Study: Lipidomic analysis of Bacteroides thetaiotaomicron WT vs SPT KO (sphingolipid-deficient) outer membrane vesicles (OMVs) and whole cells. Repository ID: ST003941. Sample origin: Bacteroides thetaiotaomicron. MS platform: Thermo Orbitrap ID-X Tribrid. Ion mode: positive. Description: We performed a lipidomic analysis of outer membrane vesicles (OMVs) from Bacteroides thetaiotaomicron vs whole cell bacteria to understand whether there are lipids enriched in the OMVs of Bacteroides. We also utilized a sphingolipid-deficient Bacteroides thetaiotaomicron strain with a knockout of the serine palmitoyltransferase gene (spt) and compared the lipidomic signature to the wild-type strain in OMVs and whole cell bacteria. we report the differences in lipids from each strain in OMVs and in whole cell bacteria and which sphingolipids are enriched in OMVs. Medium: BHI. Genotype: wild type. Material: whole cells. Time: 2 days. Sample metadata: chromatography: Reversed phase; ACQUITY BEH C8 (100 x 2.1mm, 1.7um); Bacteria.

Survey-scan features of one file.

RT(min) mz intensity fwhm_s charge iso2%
11.67 815.710 1.3e5 5 1 -
11.67 232.928 6.8e4 3 - -
11.68 810.755 1.5e5 5 1 -
11.68 620.926 9.7e4 9 - -
11.68 1241.848 8.8e4 10 - -
11.69 1254.946 6.6e4 12 - -
11.70 1221.931 6.8e4 8 - -
11.70 1268.904 2.0e5 13 - -
11.70 853.726 9.3e4 7 - -
11.70 422.835 6.9e4 135 - -
11.71 872.728 1.4e5 4 1 30
11.71 232.928 6.9e4 3 - -
11.72 634.956 4.8e5 12 2 -
11.72 860.610 9.7e4 43 - -
11.72 1252.939 2.1e5 13 - -
11.72 877.684 1.8e5 4 1 35
11.72 635.959 1.6e5 12 - -
11.72 1259.937 1.3e5 10 1 39
11.72 1233.967 9.9e4 10 - -
11.73 1290.886 6.6e4 11 - -
11.74 848.771 9.7e4 7 1 -
11.74 526.432 9.5e4 9 - -
11.75 1253.942 1.8e5 11 - -
11.75 1269.908 1.6e5 12 - -
11.75 558.810 1.0e5 81 - -
11.76 653.929 1.8e5 12 2 -
11.76 756.755 7.7e4 14 - -
11.76 654.933 6.8e4 10 - -
11.77 879.741 1.9e5 3 1 29
11.77 874.786 1.5e5 3 1 -
11.77 841.727 8.0e4 6 1 -
11.78 836.770 6.7e4 5 1 -
11.83 829.726 2.1e5 3 1 -
11.83 824.771 2.1e5 3 1 20
11.85 905.757 1.8e5 3 1 30
11.86 900.802 1.8e5 3 1 20
11.86 711.385 1.1e5 9 - -
11.86 734.800 6.6e4 56 - -
11.88 1235.946 1.1e5 11 - -
11.88 779.373 7.8e4 13 2 -
11.89 646.406 1.8e5 12 - -
11.89 905.582 1.1e5 14 1 -
11.89 669.910 6.6e4 11 - -
11.89 1254.860 3.2e5 12 - -
11.90 1238.895 3.8e5 11 - -
11.90 627.934 1.6e5 13 - -
11.90 1275.839 1.3e5 12 1 -
11.90 1259.874 6.5e4 14 1 -
11.91 711.886 6.7e4 11 - -
11.91 1253.857 4.2e5 12 - -
11.91 850.786 1.4e5 4 1 -
11.91 1255.863 1.4e5 12 1 -
11.91 780.904 6.9e4 14 - -
11.92 1237.892 4.8e5 12 - -
11.92 627.432 2.3e5 11 1 -
11.92 1239.898 1.5e5 11 - -
11.92 855.742 1.3e5 4 1 -
11.92 646.907 1.2e5 12 - -
11.92 1337.810 7.9e4 9 - -
11.92 656.409 7.9e4 8 - -
11.92 1366.872 6.8e4 10 - -
11.92 1266.955 4.3e5 14 - -
11.92 1247.983 2.0e5 12 1 -
11.92 859.606 1.5e5 81 - -
11.93 1282.920 3.3e5 14 - -
11.93 1234.943 3.1e5 11 - -
11.93 1268.961 1.4e5 14 - -
11.93 1284.926 1.2e5 13 - -
11.93 1351.373 8.2e4 7 1 -
11.93 1249.415 8.2e4 9 2 -
11.94 232.928 9.1e4 9 - -
11.95 1264.449 7.2e4 7 2 -
11.96 643.468 1.1e5 11 - -
11.96 852.796 7.6e4 3 1 -
11.96 857.751 9.3e4 3 1 -
11.98 661.439 3.3e5 14 - -
11.98 1304.902 1.1e5 12 1 33
11.98 669.409 6.8e4 14 - -
11.98 1267.958 3.3e5 14 - -
11.98 1283.923 2.6e5 14 - -
11.98 944.733 8.8e4 3 - -
11.98 943.729 8.6e4 3 - -
11.98 843.741 7.7e4 3 1 -
11.98 838.786 7.3e4 6 1 -
12.00 660.937 3.7e5 14 1 -
12.00 881.757 2.7e5 3 1 -
12.00 876.802 2.1e5 3 1 -
12.00 793.904 6.5e4 10 - -
12.01 725.916 8.3e4 13 1 -
12.02 232.928 7.7e4 4 - -
12.02 794.406 6.9e4 9 - -
12.03 726.418 7.5e4 14 - -
12.03 762.919 6.5e4 9 - -
12.05 232.928 8.4e4 2 - -
12.07 1054.297 3.8e5 3 1 89
12.09 232.928 7.9e4 3 - -
12.09 1293.976 3.4e5 5 1 51
12.09 907.772 2.0e5 4 1 20
12.09 912.739 1.2e5 4 1 35
12.10 902.817 3.5e5 3 1 22
12.10 937.639 1.6e5 3 1 -
12.10 911.739 1.1e5 4 - -
12.10 951.655 7.2e4 3 1 -
12.11 876.620 1.6e5 3 - -
12.11 796.770 6.8e4 28 - -
12.13 1270.882 7.4e4 13 - -
12.13 766.918 7.2e4 21 2 -
12.14 232.928 9.3e4 3 - -
12.15 852.801 1.3e5 3 1 -
12.15 733.426 1.2e5 2 2 -
12.15 857.757 9.8e4 3 1 -
12.15 228.196 6.6e4 14 - -
12.16 676.417 1.2e5 9 - -
12.16 1249.962 1.1e5 12 - -
12.16 773.381 7.3e4 12 2 -
12.16 820.375 6.5e4 14 - -
12.16 634.942 2.0e5 14 - -
12.17 1273.889 8.6e4 13 - -
12.18 1289.855 1.5e5 12 - -
12.18 676.918 7.9e4 10 - -
12.18 1268.876 3.8e5 13 1 -
12.18 1253.914 1.7e5 13 1 -
12.18 1351.825 1.1e5 13 1 -
12.19 1298.942 1.4e5 17 - -
12.19 1319.921 1.2e5 15 - -
12.19 1263.431 9.3e4 12 - -
12.19 834.905 6.8e4 14 - -
12.20 634.440 2.4e5 12 1 -
12.20 718.895 1.2e5 12 - -
12.20 1278.464 8.7e4 9 1 -
12.20 1296.936 3.7e5 17 - -
12.20 653.414 2.0e5 12 1 -
12.20 1290.858 1.1e5 12 1 -
12.20 663.417 7.9e4 12 2 -
12.20 801.414 7.7e4 17 - -
12.21 786.380 8.0e4 12 1 -
12.22 732.924 1.2e5 14 - -
12.22 752.387 7.5e4 15 - -
12.22 719.924 7.5e4 20 2 -
12.22 1280.971 4.9e5 17 1 -
12.22 1297.939 3.1e5 17 - -
12.23 1263.933 1.1e5 10 2 -
12.23 1302.952 7.2e4 16 1 -
12.24 718.393 1.1e5 13 1 -
12.24 786.882 7.5e4 4 2 -
12.24 851.359 7.1e4 10 - -
12.24 1318.918 1.2e5 15 - -
12.24 1380.889 8.0e4 13 1 -
12.25 653.915 1.6e5 12 - -
12.25 787.912 7.9e4 14 - -
12.26 232.928 8.8e4 7 - -
12.26 677.948 7.3e4 15 - -
12.26 831.897 7.1e4 9 - -
12.27 649.975 3.6e5 17 2 -
12.27 668.447 4.0e5 16 2 -
12.29 800.912 1.1e5 16 - -
12.30 1278.965 7.5e4 6 - -
12.30 232.928 7.1e4 2 - -
12.33 945.746 9.6e4 5 1 -
12.33 904.833 7.0e4 4 1 -
12.33 940.790 6.8e4 4 1 -
12.33 606.824 6.5e4 18 - -
12.35 909.788 6.8e4 4 - -
12.40 232.928 9.0e4 6 - -
12.43 1270.941 7.8e4 5 - -
12.44 641.448 2.7e5 16 - -
12.44 232.928 7.2e4 3 - -
12.46 660.421 2.0e5 14 - -
12.46 670.926 6.9e4 9 - -
12.47 793.889 6.7e4 13 - -
12.47 660.923 1.7e5 15 - -
12.47 642.451 7.6e4 17 - -
12.47 683.926 7.1e4 15 - -
12.48 1265.923 4.5e5 17 1 -
12.48 827.382 7.8e4 16 - -
12.49 1283.894 1.3e5 14 - -
12.49 1366.845 7.0e4 12 - -
12.50 880.833 8.4e4 5 1 -
12.50 885.789 8.3e4 3 1 -
12.51 1282.892 3.0e5 18 - -
12.51 1365.841 9.0e4 14 - -
12.51 773.926 8.0e4 13 1 -
12.51 1303.870 1.2e5 13 1 -
12.51 232.928 1.0e5 4 - -
12.51 793.388 8.7e4 17 - -
12.51 684.956 6.5e4 8 - -
12.53 674.953 4.2e5 17 - -
12.53 641.949 2.0e5 12 - -
12.53 725.902 8.7e4 10 - -
12.53 1281.888 4.2e5 18 - -
12.53 774.427 7.3e4 20 - -
12.54 1294.986 3.6e5 18 1 -
12.54 1311.954 2.5e5 17 1 -
12.54 683.424 1.1e5 14 - -
12.54 776.934 6.6e4 10 - -
12.55 675.455 3.5e5 19 2 -
12.55 739.932 1.2e5 18 - -
12.55 725.400 1.2e5 10 - -
12.55 1332.933 9.2e4 19 - -
12.55 808.421 7.4e4 20 - -
12.55 1278.452 7.3e4 16 - -
12.56 661.424 8.5e4 13 - -
12.57 1310.951 3.3e5 17 - -
12.57 657.484 1.2e5 10 - -
12.57 670.425 7.5e4 9 - -
12.57 1296.992 1.4e5 16 1 -
12.57 1394.903 6.5e4 17 - -
12.58 726.933 8.9e4 10 - -
12.58 781.436 7.6e4 5 - -
12.58 1287.905 7.2e4 17 1 -
12.58 1333.936 8.2e4 17 1 -
12.60 1276.014 1.6e5 16 - -
12.61 1129.317 3.0e5 4 1 74
12.61 1128.316 2.6e5 4 - -
12.61 1277.949 8.3e4 14 - -
12.62 740.434 9.9e4 12 - -
12.63 676.458 7.2e4 12 - -
12.64 807.919 7.7e4 15 - -
12.69 232.928 1.2e5 5 - -
12.73 232.928 8.5e4 3 - -
12.74 256.965 2.0e5 116 - -
12.74 243.952 7.2e4 95 - -
12.76 1364.045 1.6e5 5 1 -
12.77 232.928 1.2e5 3 - -
12.78 202.934 1.2e5 165 - -
12.78 921.749 4.9e5 4 - -
12.78 1005.700 1.1e5 3 1 -
12.79 324.952 2.2e5 119 - -
12.79 980.801 7.3e4 3 1 -
12.80 1362.039 2.8e5 5 1 -
12.82 732.910 7.6e4 17 - -
12.85 1276.990 1.4e5 19 - -
12.85 232.928 1.2e5 5 - -
12.85 690.432 6.7e4 22 - -
12.86 1280.942 1.5e5 22 - -
12.87 830.768 6.9e4 5 - -
12.87 908.864 6.8e4 6 1 -
12.87 913.820 6.7e4 6 1 -
12.88 1258.961 3.7e5 20 - -
12.89 1274.984 3.4e5 20 - -
12.89 1295.904 2.2e5 22 - -
12.89 232.928 1.3e5 3 - -
12.89 667.430 1.2e5 19 2 -
12.90 662.987 4.2e5 20 - -
12.90 682.964 9.1e4 9 - -
12.91 648.456 1.3e5 17 2 -
12.91 1275.987 2.8e5 20 - -
12.91 1296.907 1.5e5 20 - -
12.91 800.396 7.1e4 16 - -
12.93 1279.939 2.2e5 19 - -
12.93 1259.963 1.9e5 17 - -
12.93 1281.946 9.5e4 7 - -
12.93 1290.030 7.6e4 20 - -
12.95 1309.002 1.5e5 15 1 -
12.95 732.408 7.3e4 26 - -
12.96 1325.970 1.0e5 17 - -
12.97 1288.023 4.2e5 19 - -
12.97 1297.910 7.4e4 14 - -
12.98 663.991 1.4e5 18 - -
12.98 232.928 1.2e5 4 - -
12.99 681.961 2.0e5 17 2 -
12.99 1324.967 1.3e5 18 - -
13.00 663.489 3.7e5 16 - -
13.00 536.854 1.4e5 183 - -
13.00 1289.027 2.0e5 19 - -
13.01 456.317 1.5e5 67 - -
13.06 232.928 1.4e5 5 - -
13.07 438.379 1.3e5 218 - -
13.07 569.433 8.8e4 52 - -
13.11 232.928 1.2e5 3 - -
13.15 232.928 1.4e5 2 - -
13.15 796.771 1.1e5 9 - -
13.15 604.817 6.5e4 9 - -
13.15 468.926 7.2e4 54 - -
13.16 304.285 1.0e5 162 - -
13.16 637.306 1.0e5 162 - -
13.17 818.726 8.2e4 68 - -
13.17 1014.697 6.9e4 7 - -
13.17 622.801 6.5e4 40 - -
13.19 232.928 1.5e5 3 - -
13.20 450.873 1.7e5 69 - -
13.22 346.908 1.5e5 96 - -
13.22 912.712 9.2e4 7 - -
13.22 652.855 8.4e4 34 - -
13.22 232.928 1.4e5 2 - -
13.22 666.812 1.3e5 54 - -
13.22 592.808 1.3e5 43 - -
13.24 1202.335 1.8e5 5 1 -
13.24 1205.334 1.6e5 5 1 35
13.25 552.837 7.8e4 16 - -
13.26 1204.334 2.7e5 4 - -
13.27 550.870 6.7e4 45 - -
13.28 232.928 1.5e5 4 - -
13.28 600.817 8.5e4 21 - -
13.28 606.824 8.0e4 30 - -
13.28 615.814 6.6e4 5 - -
13.30 414.895 1.7e5 146 - -
13.30 316.953 8.7e4 68 - -
13.30 647.810 7.7e4 9 - -
13.31 322.952 7.4e4 53 - -
13.31 584.809 2.4e5 77 - -
13.31 336.913 7.3e4 48 - -
13.32 232.928 2.0e5 3 - -
13.33 392.940 1.2e5 98 - -
13.33 511.856 8.4e4 85 - -
13.33 275.164 7.8e4 66 - -
13.35 344.912 8.1e4 28 - -
13.35 552.837 9.1e4 24 - -
13.36 232.928 1.9e5 3 - -
13.36 771.775 6.5e4 26 - -
13.37 443.869 1.2e5 79 - -
13.37 456.865 1.0e5 71 - -
13.37 514.899 6.5e4 68 - -
13.37 858.741 1.0e5 30 - -
13.37 573.829 9.0e4 41 - -
13.38 647.811 6.9e4 23 - -
13.38 457.885 6.7e4 44 - -
13.39 741.770 7.1e4 10 - -
13.39 570.824 7.0e4 5 - -
13.39 864.758 7.6e4 34 - -
13.39 974.683 6.9e4 12 - -
13.41 236.072 7.6e4 55 - -
13.41 496.421 6.6e4 93 - -
13.41 482.883 1.2e5 151 - -
13.41 482.405 1.2e5 172 - -
13.41 792.746 6.9e4 21 - -
13.42 432.896 4.0e5 74 - -
13.42 860.733 6.7e4 3 - -
13.42 443.304 2.5e5 64 - -
13.42 448.834 2.3e5 62 - -
13.42 675.788 1.2e5 20 - -
13.42 878.722 1.0e5 14 - -
13.42 1301.036 8.0e4 26 1 -
13.42 468.390 7.5e4 49 - -
13.43 359.895 1.3e5 35 - -
13.43 1271.972 8.1e4 22 - -
13.43 365.912 7.1e4 30 - -
13.43 756.755 6.9e4 44 - -
13.44 632.823 2.2e5 33 - -
13.44 674.811 9.6e4 27 - -
13.44 620.825 7.7e4 20 - -
13.44 781.769 7.2e4 12 - -
13.44 669.995 9.6e4 16 - -
13.44 683.782 6.8e4 3 - -
13.45 478.826 6.8e4 45 - -
13.46 576.869 1.5e5 55 - -
13.46 734.800 9.6e4 19 - -
13.46 570.852 3.9e5 50 - -
13.46 390.917 2.3e5 48 - -
13.46 628.794 7.2e4 19 - -
13.47 302.938 3.2e5 77 - -
13.47 562.854 3.2e5 64 - -
13.47 232.928 1.8e5 6 - -
13.47 660.795 1.7e5 46 - -
13.47 544.853 1.4e5 71 - -
13.47 476.865 1.4e5 67 - -
13.47 469.329 1.1e5 65 - -
13.48 692.812 2.3e5 48 - -
13.48 248.966 1.2e5 141 - -
13.48 670.497 9.9e4 21 - -
13.48 761.761 8.8e4 38 - -
13.48 659.287 7.9e4 46 - -
13.48 598.825 2.0e5 78 - -
13.48 244.264 1.4e5 103 - -
13.48 768.798 1.4e5 21 - -
13.48 641.816 8.7e4 36 - -
13.48 268.926 7.3e4 58 - -
13.48 300.914 6.5e4 49 - -
13.49 332.892 3.0e5 146 - -
13.49 446.911 1.8e5 74 - -
13.49 748.765 1.7e5 36 - -
13.50 776.738 1.2e5 38 - -
13.50 617.816 1.0e5 15 - -
13.50 788.772 8.7e4 32 - -
13.50 308.936 7.5e4 40 - -
13.50 454.910 3.0e5 71 - -
13.50 503.868 7.0e4 36 - -
13.51 530.837 3.1e5 72 - -
13.51 646.838 1.1e5 26 - -
13.51 250.178 9.3e4 50 - -
13.51 774.761 8.6e4 18 - -
13.52 638.840 2.2e5 45 - -
13.52 500.883 1.5e5 62 - -
13.52 522.897 1.4e5 54 - -
13.52 822.769 1.0e5 26 - -
13.52 518.843 9.7e4 19 - -
13.52 742.798 7.8e4 32 - -
13.52 311.098 6.8e4 103 - -
13.52 311.940 6.6e4 69 - -
13.52 330.896 1.2e5 33 - -
13.52 641.794 1.2e5 14 - -
13.52 348.869 1.0e5 28 - -
13.52 613.817 1.0e5 16 - -
13.52 665.796 1.0e5 17 - -
13.52 765.758 7.2e4 3 - -
13.53 672.779 3.4e5 38 1 -
13.53 754.782 2.6e5 40 - -
13.53 256.906 2.3e5 295 - -
13.53 232.928 2.2e5 3 - -
13.53 616.825 2.1e5 49 - -
